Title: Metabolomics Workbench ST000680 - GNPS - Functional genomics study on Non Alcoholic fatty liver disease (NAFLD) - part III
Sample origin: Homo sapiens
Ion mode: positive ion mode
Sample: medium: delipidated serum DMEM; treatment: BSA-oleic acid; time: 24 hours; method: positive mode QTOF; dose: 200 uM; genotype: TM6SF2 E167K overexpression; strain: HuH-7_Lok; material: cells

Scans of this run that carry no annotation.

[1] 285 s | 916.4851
509.184:6 565.246:9 621.310:100 638.337:47 916.490:12

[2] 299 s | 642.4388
105.068:7 505.363:7 625.404:100 625.482:5 642.441:43

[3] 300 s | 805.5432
184.072:2 219.173:5 334.176:4 352.186:7 413.261:4 414.271:10 415.278:5 514.283:2 552.343:6 570.351:8 664.491:4 714.448:3 714.479:2 732.443:3 747.543:6 770.511:33 788.523:42 805.548:100

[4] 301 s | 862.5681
361.274:8 363.289:60 385.273:45 387.290:10 673.513:3 804.562:4 804.601:3 809.504:4 827.525:6 827.549:4 845.530:29 862.561:100

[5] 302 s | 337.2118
59.063:100 337.213:68

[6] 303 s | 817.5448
163.111:5 219.174:17 364.188:5 470.232:9 526.287:10 576.270:4 632.332:10 688.395:47 744.450:25 799.569:2 800.523:13 817.547:100

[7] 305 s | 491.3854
59.063:100 100.110:14 101.106:36 177.089:11 361.205:11 418.251:11 473.418:24 474.297:30 474.320:42

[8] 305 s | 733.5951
184.073:25 675.544:100 733.590:22

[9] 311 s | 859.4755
184.071:1 367.197:1 457.203:2 475.226:2 503.187:19 521.209:4 599.499:2 701.490:1 799.539:1 801.583:13 859.479:100

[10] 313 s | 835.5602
184.073:8 219.174:7 308.124:5 364.186:10 526.289:5 575.505:4 582.356:4 776.596:6 777.583:83 817.587:4 835.559:100

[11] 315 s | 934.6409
415.176:4 471.238:5 527.302:9 563.227:3 581.240:5 583.363:2 619.290:3 637.299:8 639.422:2 675.354:5 693.365:12 731.417:7 749.427:19 787.482:2 805.490:6 861.558:2 917.614:1 934.640:100

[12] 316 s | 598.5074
219.210:6 281.210:5 285.236:5 299.229:12 309.246:10 311.257:37 313.265:9 327.259:19 339.285:74 435.193:4 545.458:44 563.469:100 581.473:9 598.506:62

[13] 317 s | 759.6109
184.073:21 699.541:5 701.555:100

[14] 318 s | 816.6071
184.072:9 339.289:28 340.293:5 341.298:2 361.274:2 362.275:3 363.287:28 627.528:2 729.528:6 757.430:1 758.557:3 781.526:2 781.546:1 782.557:2 798.558:1 799.545:11 816.602:100

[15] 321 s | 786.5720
184.073:15 601.512:6 645.543:4 728.521:100 786.576:56

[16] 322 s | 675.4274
184.073:100 675.419:70

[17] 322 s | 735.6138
184.072:26 340.292:4 550.490:17 677.558:100

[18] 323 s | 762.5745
184.073:15 704.522:100 762.574:28

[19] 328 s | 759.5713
184.073:18 185.074:2 574.489:4 575.488:4 576.508:3 618.514:5 699.575:2 700.533:2 701.559:40 759.566:100

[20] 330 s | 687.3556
149.023:4 167.034:5 184.076:6 279.154:5 280.167:5 391.286:8 392.284:17 545.453:9 546.455:100

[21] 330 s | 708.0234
146.982:5 184.072:100 185.071:13 185.081:21 186.080:29 187.077:7 322.211:6 386.272:11 566.494:8 652.459:22 667.447:12 689.545:16 689.575:15 692.498:7 704.491:7 704.519:60 704.565:20 705.542:5

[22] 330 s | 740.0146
184.073:27 185.079:5 556.426:6 725.542:12 726.488:8 726.537:29 727.513:19 727.556:9 730.545:99 731.541:100 732.529:36 732.555:22 740.025:23

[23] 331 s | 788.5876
184.073:14 730.539:100 788.594:25

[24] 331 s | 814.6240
184.072:15 339.294:6 361.273:4 515.374:4 625.525:14 629.536:6 731.544:8 755.526:7 756.541:100 797.538:8

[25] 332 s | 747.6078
124.995:4 184.075:100 301.128:5 301.139:10 340.296:5 469.326:26 575.500:41 575.534:6 581.460:7 606.552:16 644.459:5 689.552:63 689.578:28 725.571:5 730.538:51 731.545:12 740.512:6 742.522:17

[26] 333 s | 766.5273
184.072:26 313.274:87 339.289:100 577.516:17 625.520:5 730.536:5 731.526:13 749.531:50

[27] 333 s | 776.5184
184.073:9 266.994:1 281.050:2 341.017:2 355.071:4 371.104:3 429.091:2 503.107:1 593.452:9 717.445:9 718.537:27 730.540:5 731.528:2 731.556:1 776.528:100

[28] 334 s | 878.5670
184.073:11 601.518:19 861.549:3 878.572:100

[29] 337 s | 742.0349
184.073:83 476.318:4 547.457:9 548.478:5 558.453:5 569.448:12 570.467:5 693.414:4 693.445:11 694.444:10 694.477:5 730.535:88 731.544:100 742.030:36

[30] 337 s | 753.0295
146.981:13 184.072:11 439.224:7 547.475:21 548.486:5 563.505:15 564.498:5 569.456:100 570.459:22 693.439:97 694.448:26

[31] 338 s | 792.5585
184.073:8 339.289:100 757.537:7 775.548:25 792.558:62

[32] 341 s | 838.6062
184.073:11 780.554:100 838.609:29

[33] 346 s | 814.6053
184.073:12 756.554:100 814.603:30

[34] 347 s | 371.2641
55.055:13 71.090:5 118.920:6 129.054:64 162.945:78 222.026:27 264.261:39 264.277:24 362.240:34 362.264:100

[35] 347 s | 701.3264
184.071:46 559.471:22 560.484:100

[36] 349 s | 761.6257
184.073:21 703.575:100 761.620:22

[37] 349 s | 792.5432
184.075:6 339.289:100 739.529:9 757.540:12 775.549:29

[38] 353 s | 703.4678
125.000:6 184.073:100 685.563:14 701.326:7

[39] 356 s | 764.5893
184.073:16 623.502:10 706.538:100 764.586:25

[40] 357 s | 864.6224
184.073:11 806.570:100 864.619:28

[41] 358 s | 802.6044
184.073:15 744.553:100 802.597:54

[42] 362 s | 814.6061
184.073:11 628.536:7 629.539:27 756.554:100

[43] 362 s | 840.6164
184.073:11 655.556:6 782.568:100 840.620:29

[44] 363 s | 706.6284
125.000:5 184.072:100 185.076:33 704.336:5

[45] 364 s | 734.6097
124.999:4 184.073:100 185.076:48 186.077:23 732.214:7

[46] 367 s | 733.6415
86.098:4 125.000:10 184.072:100 184.961:5 185.075:43 731.217:14

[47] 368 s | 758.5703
86.096:1 124.999:3 184.071:28 184.855:2 184.960:2 185.065:2 185.167:2 494.322:1 522.354:2 756.149:6 758.566:100

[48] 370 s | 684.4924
224.242:6 264.265:9 265.269:13 266.268:5 322.217:21 349.260:4 363.287:47 486.294:5 522.504:2 543.485:13 666.452:3 666.491:3 682.309:2 684.496:100

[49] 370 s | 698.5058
119.086:16 681.469:100 698.505:43

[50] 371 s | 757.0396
184.072:100 185.074:5 732.558:17 733.556:13 754.523:11 754.546:11 757.047:17

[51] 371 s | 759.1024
125.000:8 184.072:100 185.075:12

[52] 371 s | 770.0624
184.072:100 597.482:7 721.483:10 722.473:7 758.569:81 759.574:71 770.059:21

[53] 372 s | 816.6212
184.072:12 631.555:6 758.568:100 816.617:26

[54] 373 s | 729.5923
184.071:28 587.503:6 588.504:60 729.584:100

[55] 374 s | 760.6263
125.000:7 184.072:100 185.075:57 186.077:32 619.527:7 758.146:13

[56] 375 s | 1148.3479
184.072:6 721.467:6 746.568:6 758.567:78 759.583:6 780.549:100 781.542:6 781.576:5 1148.340:45

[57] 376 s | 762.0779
184.072:100 185.075:39 186.077:30 187.081:5 577.522:6 746.565:5 747.566:5 758.562:5 759.572:5 760.578:5

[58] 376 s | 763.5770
184.072:8 185.075:3 186.078:4 187.080:2 577.515:1 578.521:12 585.491:1 591.522:1 621.522:1 622.487:2 623.503:8 705.582:1 720.482:1 721.479:1 746.544:2 746.574:2 758.573:3 763.582:100

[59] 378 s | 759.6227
125.000:9 184.073:100 185.076:44 757.150:13

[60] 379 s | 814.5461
629.550:82 673.518:30 814.551:100

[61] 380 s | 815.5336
629.551:10 630.552:100 674.524:31

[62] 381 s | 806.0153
184.073:31 185.078:5 601.519:5 623.501:20 649.518:14 650.513:12 746.563:6 747.493:17 747.572:100 748.560:7 784.578:5 785.582:8

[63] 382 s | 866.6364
184.073:10 808.585:100 866.634:20

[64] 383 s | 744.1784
184.071:84 185.073:7 313.274:37 314.294:4 547.468:7 549.489:16 565.500:6 575.506:63 599.505:45 600.498:34 601.506:48 602.512:100 603.516:77 603.536:27 719.615:4

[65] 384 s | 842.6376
184.073:12 784.585:100 842.637:22

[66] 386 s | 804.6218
184.074:17 649.515:12 746.568:100 761.447:6

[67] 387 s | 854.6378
184.072:15 339.293:4 625.520:12 626.522:48 766.523:6 767.537:69 796.586:80 854.634:100

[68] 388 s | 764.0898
184.073:16 478.353:4 551.497:6 579.509:5 579.541:47 623.504:100 721.482:9 734.529:5 734.556:4 734.585:22 756.539:12 757.553:5

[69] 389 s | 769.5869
340.292:5 341.295:4 580.536:8 626.522:25 627.526:22 628.529:100

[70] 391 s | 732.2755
184.073:100 185.076:11

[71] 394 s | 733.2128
184.073:100 185.076:14 592.531:4

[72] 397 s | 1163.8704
184.076:8 724.489:6 760.594:100 761.577:7 761.602:18 773.580:6 773.617:18 782.546:8 782.572:53 783.561:29 783.581:8 784.580:56 785.567:29 806.537:8 806.565:52 807.574:4 1163.860:52 1163.882:4

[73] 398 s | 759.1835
184.073:100 185.075:13

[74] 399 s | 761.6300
86.097:5 125.000:11 184.072:100 184.856:7 184.961:6 185.074:41 497.344:4 759.158:24
